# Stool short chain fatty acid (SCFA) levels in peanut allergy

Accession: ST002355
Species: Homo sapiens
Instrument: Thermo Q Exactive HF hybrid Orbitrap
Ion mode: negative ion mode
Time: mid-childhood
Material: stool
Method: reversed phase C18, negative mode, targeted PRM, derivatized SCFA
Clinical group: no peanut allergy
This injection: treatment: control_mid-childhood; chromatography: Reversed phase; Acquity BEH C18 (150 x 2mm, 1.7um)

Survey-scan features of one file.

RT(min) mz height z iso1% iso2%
8.12 283.1314 2.9e4 - - -
8.12 151.0252 2.2e4 - - -
8.12 294.9533 1.9e4 - - -
8.13 238.9315 2.7e4 - - -
8.13 174.0495 2.2e4 - - -
8.13 282.0997 2.1e4 - - -
8.13 206.9722 2.5e4 - - -
8.15 305.1005 4.6e4 - - -
8.15 340.1165 4.5e4 - - -
8.15 236.1151 4.0e4 - - -
8.15 254.0686 4.0e4 - - -
8.15 304.1165 3.6e4 - - -
8.15 236.0940 3.0e4 - - -
8.15 293.1269 2.8e4 - - -
8.15 175.0981 2.7e4 - - -
8.15 186.0435 2.7e4 - - -
8.15 199.0985 2.7e4 - - -
8.15 261.0994 4.5e4 - - -
8.15 224.0575 4.5e4 - - -
8.15 264.0740 4.0e4 - - -
8.15 296.0902 3.5e4 - - -
8.15 184.0510 3.4e4 - - -
8.15 221.0789 3.4e4 - - -
8.15 326.1010 3.4e4 - - -
8.15 241.0730 3.4e4 - - -
8.15 304.1053 3.3e4 - - -
8.15 307.1062 3.3e4 - - -
8.15 177.0662 3.3e4 - - -
8.15 182.0928 3.2e4 - - -
8.15 255.1101 3.1e4 - - -
8.15 261.0741 3.1e4 - - -
8.15 202.1093 3.1e4 - - -
8.15 273.0744 3.1e4 - - -
8.15 266.0795 2.9e4 - - -
8.15 156.0307 2.9e4 - - -
8.15 167.0355 2.7e4 - - -
8.15 300.1104 2.6e4 - - -
8.16 267.1104 4.2e4 - - -
8.16 313.1169 4.2e4 - - -
8.16 306.1110 4.1e4 - - -
8.16 299.0900 4.1e4 - - -
8.16 346.1270 3.9e4 - - -
8.16 265.1056 3.4e4 - - -
8.16 212.9826 3.3e4 - - -
8.16 318.1320 3.3e4 - - -
8.16 305.1269 3.3e4 - - -
8.16 163.0253 3.2e4 - - -
8.16 191.0762 2.9e4 - - -
8.16 228.0991 2.9e4 - - -
8.16 180.0883 2.8e4 - - -
8.16 351.1325 4.5e4 - - -
8.16 290.1261 4.4e4 - - -
8.16 336.1217 4.2e4 - - -
8.16 355.1275 4.2e4 - - -
8.16 197.0463 4.1e4 - - -
8.16 279.1212 3.7e4 - - -
8.16 256.1204 3.7e4 - - -
8.16 320.1266 3.4e4 - - -
8.16 228.0523 3.4e4 - - -
8.16 284.1154 3.2e4 - - -
8.16 310.1164 3.1e4 - - -
8.16 333.1319 3.1e4 - - -
8.16 260.0902 3.0e4 - - -
8.16 198.0415 2.8e4 - - -
8.16 265.1208 2.7e4 - - -
8.16 200.0825 2.5e4 - - -
8.18 317.1005 4.1e4 - - -
8.18 358.1273 3.6e4 - - -
8.18 161.0653 2.3e4 - - -
8.18 271.1315 3.6e4 - - -
8.18 292.0955 3.1e4 - - -
8.19 327.1325 4.4e4 - - -
8.19 171.0403 3.8e4 - - -
8.19 335.1377 3.8e4 - - -
8.19 253.1207 3.7e4 - - -
8.19 317.1368 3.3e4 - - -
8.19 200.0227 3.3e4 - - -
8.19 254.0795 3.1e4 - - -
8.19 251.0898 3.1e4 - - -
8.19 290.1009 3.0e4 - - -
8.19 310.1241 2.9e4 - - -
8.19 205.1090 2.8e4 - - -
8.19 283.1314 2.7e4 - - -
8.19 174.0246 3.5e4 - - -
8.19 378.9187 2.0e4 - - -
8.20 337.1170 4.2e4 - - -
8.20 369.1431 3.6e4 - - -
8.20 241.1206 3.5e4 - - -
8.20 213.0627 3.0e4 - - -
8.20 329.0279 2.6e4 - - -
8.20 195.9766 4.5e4 - - -
8.20 228.1253 3.9e4 - - -
8.20 308.9981 3.5e4 - - -
8.20 154.9177 2.9e4 - - -
8.20 226.9175 2.7e4 - - -
8.21 182.9210 4.5e4 - - -
8.21 325.0322 4.0e4 - - -
8.21 332.0269 3.5e4 - - -
8.21 343.0430 2.4e4 - - -
8.21 236.9262 2.4e4 - - -
8.22 225.7954 4.2e4 - - -
8.22 207.9339 3.5e4 - - -
8.22 155.9905 3.0e4 - - -
8.22 209.8332 3.0e4 - - -
8.22 262.0809 2.8e4 - - -
8.23 294.1028 4.6e4 - - -
8.23 241.1018 3.8e4 - - -
8.23 210.1198 3.1e4 - - -
8.23 199.0387 3.4e4 - - -
8.23 174.8863 2.7e4 - - -
8.23 154.9415 2.6e4 - - -
8.24 241.0498 4.0e4 - - -
8.24 170.0118 2.3e4 - - -
8.24 198.9359 2.2e4 - - -
8.24 238.9315 3.4e4 - - -
8.24 227.8938 2.8e4 - - -
8.25 225.0539 3.6e4 - - -
8.25 214.8325 3.5e4 - - -
8.25 259.0837 3.3e4 - - -
8.25 178.0502 2.0e4 - - -
8.26 316.9479 3.6e4 - - -
8.26 213.0626 4.4e4 - - -
8.26 206.9723 3.1e4 - - -
8.26 332.1115 2.9e4 - - -
8.27 240.0737 2.7e4 - - -
8.27 163.0256 2.1e4 - - -
8.27 279.0848 2.9e4 - - -
8.28 272.1267 4.2e4 - - -
8.29 199.0831 3.6e4 - - -
8.30 251.1149 4.7e4 - - -
8.30 338.1374 4.2e4 - - -
8.30 281.0794 4.2e4 - - -
8.30 236.0940 4.1e4 - - -
8.30 365.1482 4.1e4 - - -
8.30 327.1213 4.1e4 - - -
8.30 261.0742 4.0e4 - - -
8.30 343.1273 4.0e4 - - -
8.30 317.1368 4.0e4 - - -
8.30 333.1220 3.7e4 - - -
8.30 320.1265 3.7e4 - - -
8.30 205.1090 3.6e4 - - -
8.30 280.1316 3.5e4 - - -
8.30 221.0873 3.2e4 - - -
8.30 322.1165 3.2e4 - - -
8.30 305.1268 3.0e4 - - -
8.30 215.0766 2.9e4 - - -
8.30 233.9844 4.5e4 - - -
8.30 238.9315 2.2e4 - - -
8.31 246.0632 4.7e4 - - -
8.31 233.0871 4.5e4 - - -
8.31 290.1261 4.4e4 - - -
8.31 216.0775 4.1e4 - - -
8.31 150.0299 4.1e4 - - -
8.31 346.1271 4.0e4 - - -
8.31 255.1100 3.9e4 - - -
8.31 175.0981 3.8e4 - - -
8.31 310.1238 3.4e4 - - -
8.31 311.1010 3.3e4 - - -
8.31 191.0762 3.3e4 - - -
8.31 161.0559 3.1e4 - - -
8.32 325.0321 4.0e4 - - -
8.32 257.1334 3.3e4 - - -
8.33 352.1279 3.3e4 - - -
8.33 151.0251 2.9e4 - - -
8.33 187.0723 4.8e4 - - -
8.33 241.1018 4.4e4 - - -
8.33 175.0505 3.1e4 - - -
8.33 154.9415 3.0e4 - - -
8.33 198.0415 2.7e4 - - -
8.34 153.0489 4.1e4 - - -
8.34 240.0737 3.4e4 - - -
8.34 155.9905 2.9e4 - - -
8.34 227.1072 3.9e4 - - -
8.35 265.1057 4.3e4 - - -
8.35 244.1032 3.3e4 - - -
8.35 186.0435 3.0e4 - - -
8.35 302.1261 2.9e4 - - -
8.35 187.0385 2.6e4 - - -
8.36 213.0543 3.2e4 - - -
8.37 266.0796 3.3e4 - - -
8.37 296.1001 2.9e4 - - -
8.37 308.1004 2.8e4 - - -
8.37 290.1009 2.6e4 - - -
8.37 180.8990 3.2e4 - - -
8.37 239.9027 3.2e4 - - -
8.38 310.1165 3.6e4 - - -
8.38 279.1211 3.2e4 - - -
8.38 458.1436 3.1e4 - - -
8.38 345.1320 3.0e4 - - -
8.40 251.0687 3.8e4 - - -
8.40 281.0898 3.1e4 - - -
8.40 321.1319 2.8e4 - - -
8.41 281.0794 4.3e4 - - -
8.41 228.0523 4.1e4 - - -
8.41 213.0628 4.1e4 - - -
8.41 236.0940 4.1e4 - - -
8.41 232.1201 4.0e4 - - -
8.41 266.1049 3.9e4 - - -
8.41 233.0871 3.5e4 - - -
8.41 200.0824 3.4e4 - - -
